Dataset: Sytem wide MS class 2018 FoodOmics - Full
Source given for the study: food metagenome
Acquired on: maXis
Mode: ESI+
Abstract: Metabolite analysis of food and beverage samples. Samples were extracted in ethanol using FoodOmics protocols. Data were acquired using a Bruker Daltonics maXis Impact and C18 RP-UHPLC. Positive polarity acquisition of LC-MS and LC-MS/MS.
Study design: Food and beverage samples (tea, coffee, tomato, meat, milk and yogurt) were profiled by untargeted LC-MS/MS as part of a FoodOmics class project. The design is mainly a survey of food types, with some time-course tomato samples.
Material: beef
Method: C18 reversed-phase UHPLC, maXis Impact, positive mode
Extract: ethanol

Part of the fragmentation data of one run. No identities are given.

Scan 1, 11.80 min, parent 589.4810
144.0796 39
308.2979 35
310.3110 114
327.3406 36
444.4604 30
470.4802 22
586.4785 37
587.4688 29
587.5526 219
589.4816 999

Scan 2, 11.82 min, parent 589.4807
144.0838 22
309.3202 17
310.3099 75
443.4421 16
586.5156 23
587.4782 16
587.5486 125
589.4803 999

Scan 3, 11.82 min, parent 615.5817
613.5439 24
615.5786 999

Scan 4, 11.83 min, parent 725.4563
90.9754 56
183.0631 71
335.2489 55
589.4800 969
590.4848 458
591.4881 116
685.4361 999
686.4359 269
687.4393 73

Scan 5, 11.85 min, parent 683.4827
615.4960 999
616.5015 411
617.5052 68

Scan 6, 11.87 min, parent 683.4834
90.9779 41
615.4969 999
616.4998 410
617.5034 73

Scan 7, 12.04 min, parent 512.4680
85.0300 268
144.1017 111
228.2316 39
254.2856 442
255.2882 90
256.2651 290
257.2653 74
272.2968 58
274.2711 47
283.2625 297
453.3916 201
454.3987 69
492.5150 115
493.5134 42
512.4697 999

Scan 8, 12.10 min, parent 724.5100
387.2877 54
588.5330 999
589.5333 390
590.5409 71
685.4405 112
686.4240 43
721.5704 32

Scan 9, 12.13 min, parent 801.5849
184.0712 108
279.1195 335
280.1230 51
545.3447 76
546.3447 37
573.3783 49
667.5247 70
799.5773 63
801.5881 999

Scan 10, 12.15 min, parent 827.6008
184.0733 50
279.1223 272
571.3627 123
827.6006 999

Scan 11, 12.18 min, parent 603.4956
144.0824 42
299.2551 32
458.4677 49
600.5535 32
601.5293 75
603.4957 999

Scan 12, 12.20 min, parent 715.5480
109.1021 20
120.9641 16
195.0985 68
437.3247 48
438.3269 18
459.3053 105
460.3211 32
461.3193 22
467.3758 18
487.3379 29
489.3546 50
521.4569 62
522.4559 37
543.4418 45
571.4752 17
573.4860 45
577.4791 43
700.1509 19
712.6050 17
713.5311 23
713.5773 29
715.5477 999
